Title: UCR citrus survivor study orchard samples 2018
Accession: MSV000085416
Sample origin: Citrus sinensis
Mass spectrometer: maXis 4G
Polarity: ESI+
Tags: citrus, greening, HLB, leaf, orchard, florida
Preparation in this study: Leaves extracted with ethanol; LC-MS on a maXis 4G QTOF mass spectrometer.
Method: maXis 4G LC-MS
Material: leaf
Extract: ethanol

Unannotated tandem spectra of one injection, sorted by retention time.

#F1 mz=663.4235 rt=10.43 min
95.049(5)  121.028(5)
149.134(5)  197.121(5)
198.126(9)  219.173(5)
252.173(5)  257.079(5)
265.083(15)  266.157(6)
308.160(6)  313.145(9)
315.194(20)  316.196(5)
325.142(7)  345.240(21)
349.233(6)  359.133(4)
371.220(20)  372.228(8)
375.252(6)  381.205(23)
399.272(5)  507.170(14)
660.424(18)  661.288(4)
661.478(48)  663.422(100)

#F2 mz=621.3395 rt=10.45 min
121.028(8)  134.055(6)
159.117(6)  180.076(8)
181.088(5)  196.110(5)
217.122(10)  244.059(6)
245.082(31)  257.084(8)
265.079(7)  267.062(16)
272.057(9)  279.111(5)
313.146(7)  377.264(16)
378.263(5)  550.238(6)
555.234(13)  556.236(6)
600.429(6)  617.456(29)
618.356(5)  618.465(53)
619.243(6)  619.324(80)
619.470(18)  621.341(100)

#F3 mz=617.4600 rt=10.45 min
173.129(3)  175.034(3)
181.091(6)  195.095(2)
196.112(7)  203.070(4)
217.116(3)  218.112(2)
226.155(3)  227.075(3)
245.081(9)  245.192(2)
250.156(2)  257.074(3)
265.084(4)  267.053(2)
313.138(2)  363.276(2)
377.262(10)  379.262(3)
389.168(2)  550.232(3)
579.336(2)  585.414(2)
609.384(2)  614.433(3)
614.483(4)  617.459(100)

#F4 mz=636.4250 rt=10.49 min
161.136(7)  180.080(11)
181.088(71)  182.092(14)
196.111(100)  197.114(11)
198.127(6)  203.072(7)
220.112(4)  232.097(10)
238.159(7)  252.171(6)
266.152(34)  267.161(6)
286.182(5)  394.246(6)
575.280(6)  576.269(6)
633.472(4)

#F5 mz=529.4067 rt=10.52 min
134.107(2)  159.118(2)
161.130(3)  195.099(3)
196.110(3)  203.166(3)
215.072(3)  220.112(7)
234.132(3)  235.141(4)
250.160(33)  251.164(9)
252.163(3)  255.117(3)
257.059(4)  266.150(2)
284.165(3)  287.161(4)
288.086(3)  305.211(3)
313.149(4)  331.235(3)
477.286(2)  515.315(5)
527.244(5)  527.289(4)
527.371(7)  529.409(100)

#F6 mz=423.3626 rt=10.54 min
91.055(14)  93.068(16)
95.086(35)  113.096(14)
133.095(16)  135.115(15)
137.134(27)  141.973(14)
147.114(32)  149.127(21)
155.084(24)  159.121(24)
161.134(26)  165.126(16)
177.167(22)  181.081(24)
189.167(28)  190.995(16)
202.162(15)  242.087(17)
245.190(33)  246.204(14)
257.962(16)  272.182(15)
285.225(25)  295.154(20)
421.211(15)  423.365(100)

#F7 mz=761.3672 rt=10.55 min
121.028(23)  131.084(25)
135.117(18)  137.058(27)
143.083(15)  161.133(35)
173.130(19)  181.089(29)
185.138(21)  196.111(20)
203.072(27)  234.129(31)
247.101(17)  250.159(69)
252.171(20)  266.153(20)
277.180(18)  321.175(15)
340.124(17)  466.324(17)
519.271(94)  521.274(15)
586.419(19)  589.450(17)
604.424(57)  759.370(17)
759.503(30)  761.366(100)

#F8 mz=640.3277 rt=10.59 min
81.070(8)  121.028(11)
150.055(15)  161.133(8)
163.149(10)  166.050(78)
168.082(11)  175.038(12)
180.079(10)  181.088(57)
182.093(7)  183.101(9)
194.097(8)  196.112(73)
197.116(14)  198.130(8)
203.070(49)  204.072(10)
236.144(10)  238.157(14)
266.155(100)  267.158(23)
284.167(39)  285.167(8)
396.254(74)  397.260(32)
638.445(8)  640.329(72)

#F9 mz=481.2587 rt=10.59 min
143.086(4)  189.060(10)
197.096(4)  203.070(6)
229.084(6)  250.158(6)
251.067(44)  252.071(11)
252.146(4)  252.171(4)
269.080(5)  279.068(4)
280.116(4)  309.158(5)
321.148(5)  323.126(6)
337.136(10)  377.159(4)
379.189(7)  406.750(4)
425.197(12)  426.212(7)
439.218(7)  441.124(4)
452.677(4)  479.293(6)
479.354(19)  481.258(100)

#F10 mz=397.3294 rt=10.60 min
109.097(2)  117.075(2)
123.081(2)  123.118(2)
126.127(2)  131.091(3)
137.056(3)  147.042(2)
159.120(3)  179.066(2)
201.071(2)  217.122(2)
225.075(2)  235.092(2)
243.173(2)  253.116(3)
264.088(3)  267.118(3)
269.201(2)  274.066(2)
275.107(2)  293.208(3)
307.242(2)  311.139(2)
343.712(3)  345.672(2)
395.203(4)  397.329(100)

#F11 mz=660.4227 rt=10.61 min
129.067(3)  180.080(11)
181.088(16)  182.092(3)
188.030(4)  196.112(18)
224.104(5)  228.135(4)
251.064(3)  256.097(5)
266.152(9)  267.158(3)
306.146(54)  307.149(14)
329.191(3)  351.214(4)
377.267(26)  378.274(5)
405.295(6)  407.242(4)
424.256(3)  432.099(5)
484.168(3)  500.168(24)
501.174(6)  536.513(3)
657.373(3)  660.425(100)

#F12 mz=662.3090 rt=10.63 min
121.028(8)  180.081(6)
181.089(20)  182.091(4)
188.030(9)  196.113(12)
198.998(6)  212.008(15)
228.135(16)  229.141(4)
251.068(5)  256.095(7)
268.068(4)  306.147(35)
307.149(10)  351.215(4)
377.268(18)  378.271(6)
405.300(24)  406.300(5)
407.241(7)  416.109(5)
432.105(18)  484.171(7)
500.169(63)  501.172(21)
660.423(79)  662.312(100)

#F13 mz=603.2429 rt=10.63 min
203.069(10)  204.074(4)
245.079(6)  265.082(7)
267.063(100)  268.065(18)
281.076(7)  313.051(21)
313.273(5)  314.053(6)
363.033(4)  585.236(5)
603.240(20)

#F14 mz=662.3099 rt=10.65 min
121.027(3)  181.089(4)
184.014(5)  188.032(9)
199.002(3)  212.009(4)
228.136(14)  229.140(3)
245.081(2)  251.068(7)
256.094(3)  267.065(2)
283.055(2)  306.147(4)
351.214(3)  377.274(2)
405.299(41)  406.303(7)
407.242(3)  416.113(4)
432.106(10)  484.171(5)
500.168(41)  501.172(12)
502.171(3)  659.444(2)
660.426(12)  662.309(100)

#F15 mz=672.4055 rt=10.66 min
119.087(4)  159.117(8)
161.132(5)  181.090(4)
196.113(5)  346.216(5)
347.221(6)  376.264(7)
428.295(19)  429.294(7)
429.317(4)  430.312(100)
431.317(26)  432.323(6)
669.435(4)  670.387(5)
672.407(12)

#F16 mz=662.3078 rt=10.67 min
161.131(8)  243.167(5)
283.116(4)  313.141(9)
313.278(4)  337.281(5)
351.218(9)  405.223(9)
405.297(100)  406.302(19)
407.245(7)  500.171(21)
659.443(5)  660.428(7)
662.307(40)

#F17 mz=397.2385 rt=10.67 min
81.068(10)  91.053(6)
109.102(9)  121.070(6)
146.959(7)  163.076(8)
166.047(6)  189.067(6)
199.073(6)  201.122(6)
201.159(10)  203.058(6)
211.132(9)  239.112(7)
273.148(7)  277.999(6)
303.145(6)  308.120(7)
319.254(6)  335.164(6)
353.185(7)  359.191(6)
379.288(6)  383.309(6)
385.305(7)  395.175(14)
395.315(8)  397.238(100)

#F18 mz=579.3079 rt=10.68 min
121.030(1)  147.043(1)
203.071(1)  204.075(1)
265.083(18)  266.087(3)
317.207(1)  337.216(2)
419.184(1)  577.283(1)
579.308(100)

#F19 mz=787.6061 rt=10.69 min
121.028(7)  147.114(6)
161.129(9)  171.077(8)
189.055(8)  221.113(9)
229.085(10)  235.134(11)
250.154(9)  253.185(7)
277.180(6)  303.277(7)
305.109(8)  313.138(9)
317.114(9)  345.241(8)
357.168(8)  405.298(100)
406.297(24)  463.354(16)
469.269(9)  521.313(11)
531.234(6)  539.315(10)
563.312(7)  583.307(7)
784.475(15)  785.490(7)

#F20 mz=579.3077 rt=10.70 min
147.045(1)  265.083(12)
266.087(2)  337.211(1)
349.138(1)  577.282(2)
579.308(100)

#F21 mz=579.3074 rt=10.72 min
265.083(12)  266.085(2)
337.215(1)  349.139(1)
354.132(1)  561.287(1)
562.295(1)  577.281(3)
579.307(100)

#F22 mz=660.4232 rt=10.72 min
91.055(5)  101.067(4)
104.071(8)  104.110(8)
121.102(7)  181.088(19)
182.087(5)  194.100(4)
196.110(18)  197.118(5)
230.104(4)  239.237(3)
306.146(37)  307.144(6)
313.274(13)  349.206(4)
351.219(10)  377.264(53)
378.270(16)  396.254(4)
405.228(5)  405.299(6)
440.246(4)  533.411(4)
536.508(6)  657.380(4)
657.436(4)  660.420(100)

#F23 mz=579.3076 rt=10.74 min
121.029(1)  265.084(12)
266.088(2)  337.211(1)
349.145(1)  350.143(1)
354.133(1)  561.284(3)
562.290(1)  577.283(1)
579.308(100)

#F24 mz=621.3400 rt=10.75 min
95.050(2)  169.087(2)
169.104(2)  173.135(2)
181.091(2)  196.109(2)
212.117(2)  217.089(3)
217.120(4)  226.114(2)
233.115(2)  245.077(2)
266.154(5)  267.063(5)
284.165(2)  313.151(4)
353.205(2)  377.267(22)
378.270(5)  381.214(2)
540.004(2)  550.229(2)
555.246(3)  603.469(2)
605.441(2)  619.338(2)
619.414(3)  621.340(100)

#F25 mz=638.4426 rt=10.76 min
81.071(8)  121.026(7)
168.081(6)  180.078(10)
181.088(71)  182.090(11)
194.096(8)  195.106(7)
196.112(100)  197.115(14)
198.127(7)  210.128(14)
218.097(9)  224.105(8)
232.098(8)  233.118(10)
238.158(8)  239.169(12)
249.146(7)  266.153(53)
267.164(7)  284.167(21)
285.166(9)  313.139(8)
413.206(7)  419.225(7)
597.411(6)  620.423(8)

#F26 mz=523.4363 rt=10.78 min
81.071(8)  85.063(8)
109.103(10)  135.116(15)
160.122(9)  168.147(7)
181.087(8)  187.042(10)
196.113(10)  208.114(9)
221.041(8)  229.084(8)
233.193(9)  237.226(10)
250.155(9)  251.203(76)
265.083(36)  266.087(17)
266.156(16)  269.207(17)
282.153(8)  296.685(8)
419.290(12)  520.372(11)
521.294(84)  521.353(17)
521.486(8)  523.435(100)

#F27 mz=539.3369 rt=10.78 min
121.028(100)  122.031(15)
123.040(6)  181.087(13)
189.093(19)  190.097(10)
196.109(18)  206.095(4)
266.153(14)  281.076(15)
495.254(10)  496.256(4)
523.428(6)

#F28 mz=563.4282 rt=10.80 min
105.027(6)  107.087(11)
129.095(7)  149.134(6)
171.117(8)  175.038(14)
187.074(7)  189.057(8)
196.109(19)  203.077(5)
203.185(8)  212.106(5)
229.085(21)  231.096(6)
231.136(5)  240.144(9)
252.173(29)  257.074(7)
281.118(7)  282.147(6)
289.064(6)  324.175(6)
382.210(14)  545.322(6)
560.378(8)  561.342(8)
561.410(28)  563.428(100)

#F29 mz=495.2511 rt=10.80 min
102.066(2)  114.068(2)
145.099(2)  183.111(3)
196.108(2)  198.127(2)
203.074(2)  204.109(2)
229.087(2)  234.157(2)
235.140(3)  245.078(4)
250.161(8)  251.165(7)
252.173(2)  265.084(6)
310.107(2)  311.106(3)
325.097(2)  335.123(31)
336.131(11)  337.136(3)
338.104(2)  353.136(2)
400.765(2)  493.214(2)
493.351(9)  495.250(100)

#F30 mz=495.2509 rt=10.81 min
165.053(1)  175.037(1)
196.113(1)  203.071(3)
220.112(1)  250.159(7)
251.161(2)  265.085(1)
335.126(26)  336.127(7)
493.166(1)  493.352(4)
495.251(100)

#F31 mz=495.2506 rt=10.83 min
220.107(2)  234.125(3)
250.160(12)  265.081(3)
267.105(3)  335.126(49)
336.132(9)  338.103(4)
493.352(7)  495.252(100)

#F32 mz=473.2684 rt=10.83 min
175.038(4)  203.033(5)
211.074(5)  215.034(7)
229.085(4)  242.091(12)
257.080(14)  259.096(10)
271.097(10)  313.142(100)
314.144(15)  417.205(15)
418.206(6)  471.295(5)
473.269(42)

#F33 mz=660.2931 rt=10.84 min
121.028(18)  121.105(11)
161.131(14)  163.145(11)
166.060(12)  168.082(11)
184.014(12)  197.080(14)
198.124(28)  198.999(13)
212.013(14)  217.121(16)
254.075(11)  266.151(52)
308.163(69)  309.161(12)
349.195(21)  377.263(27)
409.255(14)  498.155(75)
499.157(28)  537.527(12)
599.272(26)  657.325(15)
657.372(17)  657.434(13)
658.397(19)  660.292(100)

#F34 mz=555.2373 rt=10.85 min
81.069(19)  93.071(14)
186.092(15)  189.054(34)
196.108(18)  203.034(16)
203.068(35)  214.121(15)
227.149(14)  234.130(15)
243.102(37)  245.015(19)
245.077(100)  257.084(24)
284.167(32)  313.147(14)
317.111(13)  327.155(16)
390.231(14)  393.265(24)
431.129(24)  453.341(15)
518.260(13)  535.354(14)
552.392(20)  553.267(30)
553.311(24)  555.237(43)

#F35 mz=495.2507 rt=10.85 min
117.072(12)  181.088(11)
183.040(13)  191.109(11)
195.108(11)  196.110(31)
217.055(15)  219.031(15)
234.130(41)  237.105(12)
250.158(100)  251.163(25)
252.174(41)  265.085(55)
266.092(16)  267.089(12)
288.086(21)  295.111(12)
309.220(11)  335.130(31)
340.112(11)  398.146(14)
427.231(11)  493.172(14)
493.234(24)  493.309(14)
493.347(13)  495.255(92)

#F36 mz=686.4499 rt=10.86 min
155.089(2)  161.132(3)
175.110(2)  183.060(2)
210.085(3)  215.073(3)
227.070(2)  227.114(2)
229.086(4)  235.127(3)
244.072(2)  257.085(2)
259.091(3)  303.054(2)
349.201(2)  351.214(3)
361.235(3)  427.349(3)
431.097(3)  461.723(2)
597.383(3)  683.350(2)
683.444(7)  683.489(4)
683.974(5)  684.429(3)
684.516(6)  686.449(100)

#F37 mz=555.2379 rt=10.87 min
81.068(19)  156.078(12)
181.084(12)  196.114(13)
213.052(12)  214.125(60)
243.103(25)  245.081(37)
253.082(17)  255.094(15)
257.174(12)  258.089(12)
282.145(15)  284.163(24)
295.132(11)  310.103(15)
313.143(11)  338.105(11)
343.727(13)  375.253(100)
381.204(22)  393.228(12)
393.262(21)  435.320(11)
452.223(11)  553.247(17)
553.310(22)  553.387(38)

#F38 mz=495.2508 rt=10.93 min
161.132(2)  198.127(2)
225.246(2)  229.090(2)
234.114(2)  237.102(3)
250.164(5)  251.070(5)
252.169(3)  253.104(3)
253.136(2)  265.086(17)
267.066(2)  267.104(2)
273.061(2)  317.033(2)
322.093(2)  335.127(46)
336.127(15)  439.176(2)
482.260(2)  493.222(3)
493.325(4)  493.386(3)
495.250(100)

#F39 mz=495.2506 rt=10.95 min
81.068(9)  121.064(9)
123.084(8)  129.064(8)
149.054(10)  195.142(9)
198.131(11)  209.068(11)
211.052(8)  228.089(9)
235.128(12)  242.094(10)
242.125(9)  250.106(9)
250.152(14)  257.251(9)
265.081(32)  266.083(13)
267.089(16)  322.105(17)
335.127(91)  336.134(23)
354.247(9)  453.264(9)
493.163(9)  493.289(14)
493.381(32)  495.247(100)

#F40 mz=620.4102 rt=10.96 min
189.054(7)  243.100(6)
245.080(45)  246.083(5)
253.086(11)  255.098(5)
257.080(40)  271.096(15)
272.100(4)  283.095(7)
313.143(100)  314.145(16)
325.142(32)  339.159(9)
353.209(6)  381.205(66)
382.210(9)  487.175(19)
488.177(6)  499.172(12)
555.239(55)  556.241(15)
567.238(9)  620.410(45)

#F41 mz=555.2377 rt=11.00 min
97.066(8)  97.102(10)
135.079(12)  177.116(7)
199.040(10)  205.081(8)
209.123(9)  215.073(17)
216.111(12)  234.164(8)
245.080(28)  246.090(10)
250.156(7)  253.084(9)
257.079(35)  271.095(33)
283.097(7)  291.191(29)
313.143(57)  314.152(9)
327.143(8)  358.783(8)
375.252(100)  376.252(16)
487.168(22)  553.276(11)
553.384(31)  555.242(70)

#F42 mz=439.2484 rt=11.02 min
98.985(6)  105.069(4)
109.099(3)  123.042(6)
142.078(3)  148.119(4)
175.111(4)  189.054(3)
196.073(3)  211.124(5)
223.092(5)  245.054(3)
255.105(5)  266.093(4)
279.085(4)  329.280(4)
349.070(4)  355.156(4)
403.331(3)  406.709(3)
419.245(5)  419.323(4)
421.358(3)  423.331(4)
437.193(7)  437.221(7)
437.357(6)  439.249(100)

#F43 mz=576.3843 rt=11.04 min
81.030(5)  112.084(5)
125.057(8)  159.119(6)
166.048(6)  187.082(7)
205.083(7)  217.124(5)
229.091(7)  232.132(5)
235.135(5)  243.173(17)
245.079(14)  269.086(6)
325.152(6)  339.158(5)
345.241(29)  346.247(8)
349.140(23)  350.141(6)
353.219(7)  353.295(5)
381.205(61)  382.215(16)
507.369(6)  512.265(5)
535.271(5)  576.383(100)

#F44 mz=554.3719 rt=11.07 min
85.098(3)  133.093(3)
137.056(4)  161.062(3)
166.097(3)  193.082(4)
217.117(6)  219.126(3)
243.212(3)  251.163(4)
257.083(5)  313.143(6)
329.157(4)  351.277(3)
363.274(4)  375.252(46)
376.252(16)  381.203(8)
403.318(3)  435.312(3)
463.342(3)  481.373(3)
550.625(3)  551.344(5)
551.627(8)  552.330(4)
552.377(4)  554.371(100)

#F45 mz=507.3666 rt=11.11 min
85.102(1)  89.058(2)
113.135(1)  135.064(1)
188.103(1)  195.037(1)
195.102(3)  196.104(1)
202.058(1)  229.087(6)
251.065(1)  251.129(2)
265.082(3)  266.095(2)
269.083(1)  281.044(1)
281.081(7)  283.275(1)
290.178(1)  313.275(3)
373.207(3)  394.727(1)
409.130(1)  499.356(3)
499.848(1)  505.268(2)
505.418(1)  507.367(100)

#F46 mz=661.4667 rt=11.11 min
117.072(1)  118.068(1)
133.100(2)  161.135(3)
191.110(2)  251.076(3)
261.179(2)  267.163(2)
313.293(4)  320.194(3)
329.134(2)  335.125(2)
349.198(17)  350.202(4)
351.216(2)  405.229(8)
406.226(3)  415.353(2)
440.253(2)  535.402(2)
537.511(2)  643.451(2)
645.476(2)  658.542(2)
659.404(1)  659.452(6)
659.520(2)  661.469(100)

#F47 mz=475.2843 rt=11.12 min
203.033(7)  229.048(4)
257.079(15)  259.096(15)
260.102(5)  271.098(12)
273.112(6)  299.128(4)
311.123(4)  313.143(100)
314.145(24)  419.223(8)
475.286(67)

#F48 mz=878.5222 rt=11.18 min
189.053(37)  194.096(14)
203.070(47)  220.109(14)
221.119(13)  229.087(32)
242.116(34)  266.155(19)
267.066(15)  304.102(13)
309.149(57)  426.207(40)
438.202(44)  439.212(13)
452.221(14)  468.219(23)
478.236(19)  479.237(15)
490.235(36)  491.240(15)
508.244(100)  509.245(34)
526.260(86)  527.261(65)
581.321(33)  582.324(13)
802.480(17)  842.491(14)

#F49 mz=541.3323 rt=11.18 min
83.083(18)  121.026(100)
172.118(17)  173.134(18)
189.086(22)  203.036(26)
209.073(20)  231.104(20)
257.073(17)  269.224(16)
273.061(19)  279.102(58)
280.113(19)  281.076(70)
282.089(19)  299.238(23)
305.121(34)  317.112(29)
318.116(16)  339.294(28)
357.147(23)  371.169(16)
421.347(15)  479.263(16)
497.268(28)  503.412(26)
523.324(17)  539.295(57)

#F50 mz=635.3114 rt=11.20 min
121.028(10)  145.099(6)
181.087(10)  194.093(5)
249.149(6)  250.160(11)
252.175(26)  280.066(8)
282.078(6)  294.075(7)
310.066(11)  310.105(66)
311.111(18)  324.087(7)
338.101(100)  339.104(22)
340.116(16)  390.133(12)
505.206(8)  587.251(20)
588.255(10)  589.274(41)
590.268(14)  615.437(6)
632.432(7)  633.305(26)
633.485(12)  635.314(56)

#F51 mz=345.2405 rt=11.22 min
75.082(16)  81.031(38)
81.067(17)  91.056(17)
101.058(15)  107.086(17)
113.064(13)  119.084(14)
125.057(100)  128.916(11)
133.097(17)  137.055(10)
157.083(10)  162.136(23)
163.150(11)  179.142(25)
183.099(14)  229.157(12)
234.991(11)  241.166(17)
242.116(20)  243.178(56)
267.030(17)  301.954(11)
304.943(12)  311.128(15)
343.112(13)  345.242(53)
